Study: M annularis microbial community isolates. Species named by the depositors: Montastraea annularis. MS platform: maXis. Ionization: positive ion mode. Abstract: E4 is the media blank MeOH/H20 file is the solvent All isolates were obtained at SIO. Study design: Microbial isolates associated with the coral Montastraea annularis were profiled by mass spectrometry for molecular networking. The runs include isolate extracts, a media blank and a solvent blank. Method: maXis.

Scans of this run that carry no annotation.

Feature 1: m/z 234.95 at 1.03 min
234.95 <100%>
216.94 <60%>
191.94 <31%>
198.93 <22%>
178.91 <19%>
232.95 <19%>
168.92 <18%>
214.91 <17%>
200.94 <16%>
222.95 <15%>

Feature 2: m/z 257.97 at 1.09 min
234.95 <100%>
214.92 <75%>
235.92 <40%>
250.94 <39%>
212.92 <38%>
257.96 <35%>
231.93 <34%>
236.94 <32%>
185.41 <32%>
237.23 <31%>

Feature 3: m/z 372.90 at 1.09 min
354.88 <100%>
372.90 <79%>
356.88 <38%>
337.88 <37%>
346.88 <34%>
341.86 <24%>
336.88 <23%>
329.88 <22%>
299.91 <21%>
339.87 <21%>

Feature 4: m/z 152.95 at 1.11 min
134.94 <100%>
152.96 <91%>
113.51 <46%>
116.93 <35%>
103.48 <31%>
137.11 <31%>
134.99 <29%>
110.00 <28%>
136.92 <28%>
111.95 <10%>

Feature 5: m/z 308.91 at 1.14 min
260.91 <100%>
286.92 <80%>
265.91 <74%>
254.89 <70%>
299.90 <70%>
269.91 <69%>
265.41 <68%>
275.48 <68%>
269.94 <65%>
274.93 <65%>

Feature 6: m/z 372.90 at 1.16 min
354.89 <100%>
356.89 <37%>
352.93 <22%>
372.90 <22%>
337.87 <20%>
316.89 <20%>
329.85 <19%>
336.88 <19%>
275.84 <18%>
294.89 <17%>

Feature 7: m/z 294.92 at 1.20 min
203.92 <100%>
257.97 <66%>
216.38 <63%>
245.89 <63%>
269.93 <60%>
251.01 <54%>
263.41 <52%>
147.31 <51%>
294.95 <51%>
260.92 <50%>

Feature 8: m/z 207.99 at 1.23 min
184.97 <100%>
122.97 <52%>
142.98 <42%>
168.93 <41%>
193.46 <38%>
120.96 <36%>
118.07 <35%>
194.91 <35%>
163.97 <31%>
166.96 <31%>

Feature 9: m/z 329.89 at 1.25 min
299.90 <100%>
309.92 <59%>
310.41 <57%>
203.95 <53%>
297.93 <50%>
292.89 <47%>
303.89 <46%>
96.09 <45%>
268.93 <45%>
288.88 <45%>

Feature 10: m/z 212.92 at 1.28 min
124.97 <100%>
133.98 <55%>
172.97 <53%>
134.94 <46%>
142.99 <45%>
106.96 <42%>
212.97 <42%>
194.95 <41%>
200.95 <34%>
209.95 <33%>

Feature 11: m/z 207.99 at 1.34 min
184.97 <100%>
166.96 <69%>
174.98 <58%>
184.48 <36%>
140.47 <34%>
192.96 <33%>
150.12 <31%>
140.99 <31%>
185.46 <30%>
187.12 <30%>

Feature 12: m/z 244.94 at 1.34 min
221.93 <100%>
230.93 <94%>
185.44 <63%>
223.93 <49%>
222.45 <48%>
239.94 <43%>
182.01 <41%>
199.92 <41%>
198.94 <41%>
164.92 <40%>

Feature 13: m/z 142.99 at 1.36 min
133.98 <100%>
124.97 <61%>
142.98 <53%>
125.99 <36%>
115.96 <32%>
134.48 <29%>
101.95 <28%>
110.95 <27%>
130.13 <23%>
131.97 <21%>

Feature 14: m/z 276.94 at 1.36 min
234.95 <100%>
198.96 <38%>
198.93 <35%>
216.94 <32%>
257.97 <30%>
252.96 <28%>
236.95 <24%>
230.93 <23%>
201.92 <21%>
254.97 <20%>

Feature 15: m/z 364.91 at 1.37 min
364.92 <100%>
337.39 <91%>
305.86 <57%>
316.88 <55%>
291.89 <51%>
321.88 <51%>
363.28 <49%>
300.90 <48%>
322.93 <48%>
328.38 <48%>

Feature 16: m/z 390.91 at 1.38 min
354.89 <100%>
357.86 <79%>
336.89 <62%>
367.89 <50%>
363.89 <45%>
330.39 <44%>
348.39 <42%>
370.53 <41%>
329.88 <40%>
129.08 <40%>

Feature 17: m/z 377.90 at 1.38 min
331.23 <100%>
304.83 <65%>
366.19 <62%>
268.40 <60%>
291.91 <60%>
330.84 <60%>
360.87 <59%>
290.91 <58%>
321.37 <57%>
320.86 <56%>

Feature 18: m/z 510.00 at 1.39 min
444.80 <100%>
482.28 <91%>
391.85 <76%>
458.86 <73%>
460.36 <72%>
467.64 <63%>
372.13 <62%>
462.87 <62%>
426.84 <59%>
318.01 <58%>

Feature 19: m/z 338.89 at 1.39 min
290.90 <100%>
299.90 <88%>
336.92 <77%>
291.90 <57%>
297.38 <54%>
102.04 <53%>
298.40 <51%>
248.44 <50%>
257.97 <50%>
228.98 <48%>

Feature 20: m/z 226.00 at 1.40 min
184.97 <100%>
166.96 <57%>
174.99 <43%>
156.97 <42%>
199.45 <35%>
175.96 <34%>
164.46 <32%>
182.96 <31%>
138.96 <30%>
152.95 <30%>

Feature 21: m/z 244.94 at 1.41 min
239.93 <100%>
230.93 <80%>
221.93 <75%>
203.92 <64%>
213.93 <46%>
209.44 <42%>
206.91 <42%>
220.45 <41%>
198.13 <39%>
244.95 <39%>

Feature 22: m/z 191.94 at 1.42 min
134.94 <100%>
123.96 <64%>
166.95 <45%>
136.96 <44%>
165.94 <44%>
173.95 <44%>
156.95 <40%>
153.95 <39%>
172.49 <39%>
156.97 <39%>

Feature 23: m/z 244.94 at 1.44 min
230.93 <100%>
239.93 <76%>
176.90 <58%>
244.94 <54%>
234.93 <46%>
213.42 <45%>
185.90 <44%>
190.92 <43%>
208.94 <43%>
214.92 <43%>

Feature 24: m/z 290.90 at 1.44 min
258.91 <100%>
212.43 <64%>
265.92 <59%>
273.92 <58%>
278.91 <55%>
128.95 <54%>
259.98 <54%>
268.90 <54%>
111.99 <53%>
134.95 <52%>

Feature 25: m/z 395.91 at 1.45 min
377.90 <100%>
395.91 <77%>
359.89 <69%>
378.90 <58%>
220.90 <54%>
307.31 <54%>
354.89 <53%>
345.89 <51%>
312.93 <49%>
339.88 <49%>

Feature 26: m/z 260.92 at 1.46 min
254.96 <100%>
217.94 <80%>
244.94 <80%>
248.95 <80%>
134.94 <73%>
215.49 <64%>
154.93 <60%>
174.99 <59%>
221.47 <58%>
231.44 <58%>

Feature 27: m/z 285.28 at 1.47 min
244.94 <100%>
285.28 <89%>
251.91 <79%>
260.91 <71%>
261.92 <68%>
269.92 <59%>
242.94 <56%>
262.42 <47%>
285.12 <46%>
233.90 <46%>

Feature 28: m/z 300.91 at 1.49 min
212.92 <100%>
259.92 <60%>
252.92 <51%>
225.41 <46%>
296.55 <44%>
281.89 <44%>
152.17 <42%>
232.45 <40%>
140.11 <38%>
281.36 <38%>

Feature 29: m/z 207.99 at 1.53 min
166.96 <100%>
184.97 <73%>
156.97 <56%>
174.93 <45%>
168.93 <43%>
185.46 <43%>
113.55 <38%>
164.97 <38%>
104.96 <37%>
174.95 <37%>

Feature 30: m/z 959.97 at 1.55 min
959.97 <100%>
724.70 <21%>
850.25 <18%>
548.57 <16%>
844.56 <16%>
843.67 <15%>
928.54 <15%>
720.02 <15%>
742.56 <12%>
836.37 <11%>
